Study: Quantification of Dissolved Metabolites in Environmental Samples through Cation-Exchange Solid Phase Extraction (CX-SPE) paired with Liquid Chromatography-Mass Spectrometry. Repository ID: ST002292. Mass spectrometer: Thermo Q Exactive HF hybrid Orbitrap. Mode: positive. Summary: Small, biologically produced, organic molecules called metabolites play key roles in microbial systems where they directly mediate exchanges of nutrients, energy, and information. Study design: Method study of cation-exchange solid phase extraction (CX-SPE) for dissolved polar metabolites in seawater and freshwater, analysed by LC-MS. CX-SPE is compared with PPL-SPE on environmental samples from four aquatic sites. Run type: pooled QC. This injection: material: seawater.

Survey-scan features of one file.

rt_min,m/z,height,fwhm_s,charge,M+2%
6.27,446.990,2.1e4,10,-,-
6.27,370.233,2.1e4,8,-,-
6.27,261.160,1.9e4,28,-,-
6.27,290.072,1.8e4,5,-,-
6.27,184.170,1.7e4,10,-,-
6.27,358.233,1.4e4,6,-,-
6.29,279.159,2.8e4,82,-,-
6.29,468.972,2.5e4,10,-,-
6.29,247.166,2.5e4,33,-,-
6.29,182.190,1.9e4,12,-,-
6.29,100.040,1.8e4,8,-,-
6.29,217.089,1.8e4,7,-,-
6.29,283.165,1.7e4,16,-,-
6.29,392.192,1.6e4,10,-,-
6.30,141.113,1.9e4,13,-,-
6.30,172.133,1.5e4,8,-,-
6.32,318.123,8.2e4,14,-,-
6.32,195.027,5.1e4,22,-,-
6.32,261.955,2.6e4,12,-,-
6.32,105.034,2.4e4,8,-,-
6.32,310.310,1.6e4,12,-,-
6.33,126.077,3.3e4,5,-,-
6.33,669.158,1.8e4,14,-,-
6.33,170.027,1.4e4,7,-,-
6.35,721.507,6.8e4,351,-,-
6.35,229.199,3.8e4,73,-,-
6.35,178.986,2.5e4,41,-,-
6.35,302.138,2.3e4,21,-,-
6.35,89.060,1.8e4,13,-,-
6.37,225.123,1.9e4,9,-,-
6.37,182.118,1.9e4,10,-,-
6.37,288.144,1.7e4,15,-,-
6.37,152.118,1.6e4,7,-,-
6.38,394.189,4.5e4,78,-,-
6.38,258.243,2.1e4,23,-,-
6.38,124.112,1.5e4,10,-,-
6.38,164.082,1.4e4,10,-,-
6.40,556.660,1.9e4,19,-,-
6.40,227.156,1.7e4,9,-,-
6.41,244.118,1.9e4,21,-,-
6.43,164.107,2.5e4,71,-,-
6.43,101.035,1.8e4,10,-,-
6.43,153.066,1.7e4,14,-,-
6.45,388.196,1.8e4,9,-,-
6.45,127.062,1.6e4,5,-,-
6.45,224.128,1.5e4,10,-,-
6.48,82.049,1.7e4,8,-,-
6.49,371.229,1.6e4,9,-,-
6.49,521.216,1.3e4,8,-,-
6.51,78.956,2.2e4,25,-,-
6.51,180.113,2.1e4,63,-,-
6.51,119.086,1.7e4,9,-,-
6.52,354.337,7.5e4,4,-,-
6.52,113.108,7.3e4,4,-,-
6.52,207.124,3.0e4,180,-,-
6.52,185.165,2.6e4,33,-,-
6.52,163.123,2.2e4,11,-,-
6.52,177.113,2.1e4,30,-,-
6.52,352.321,2.0e4,20,-,-
6.52,191.129,1.8e4,16,-,-
6.52,255.207,1.8e4,4,-,-
6.52,113.084,1.7e4,5,-,-
6.52,111.075,1.6e4,5,-,-
6.52,135.044,1.6e4,8,-,-
6.52,184.170,1.5e4,6,-,-
6.54,663.453,2.1e4,24,-,-
6.54,416.215,2.0e4,20,-,-
6.54,475.143,2.0e4,7,-,-
6.54,251.223,1.9e4,27,-,-
6.54,319.055,1.7e4,13,-,-
6.56,415.132,2.6e4,28,-,-
6.56,61.068,1.3e4,11,-,-
6.57,136.051,7.9e4,19,-,-
6.57,216.124,2.5e4,35,-,-
6.57,82.945,1.9e4,11,-,-
6.57,262.144,1.7e4,11,-,-
6.57,178.098,1.7e4,7,-,-
6.59,195.113,2.2e4,45,-,-
6.59,506.040,1.7e4,11,-,-
6.59,370.186,1.5e4,8,-,-
6.60,137.082,1.1e5,4,-,-
6.60,151.098,1.0e5,4,-,-
6.60,103.087,1.0e5,4,-,-
6.60,154.097,9.7e4,4,-,-
6.60,149.082,7.8e4,15,-,-
6.60,139.098,7.7e4,4,-,-
6.60,129.102,7.6e4,4,-,-
6.60,123.067,7.1e4,6,-,-
6.60,505.221,6.5e4,69,-,-
6.60,175.098,6.4e4,4,-,-
6.60,168.113,6.3e4,5,-,-
6.60,142.097,5.4e4,7,-,-
6.60,164.093,5.0e4,11,-,-
6.60,193.108,4.3e4,4,-,-
6.60,181.109,4.2e4,5,-,-
6.60,100.087,4.2e4,16,-,-
6.60,133.063,4.2e4,66,-,-
6.60,108.056,4.2e4,19,-,-
6.60,152.118,3.8e4,31,-,-
6.60,438.179,3.8e4,99,-,-
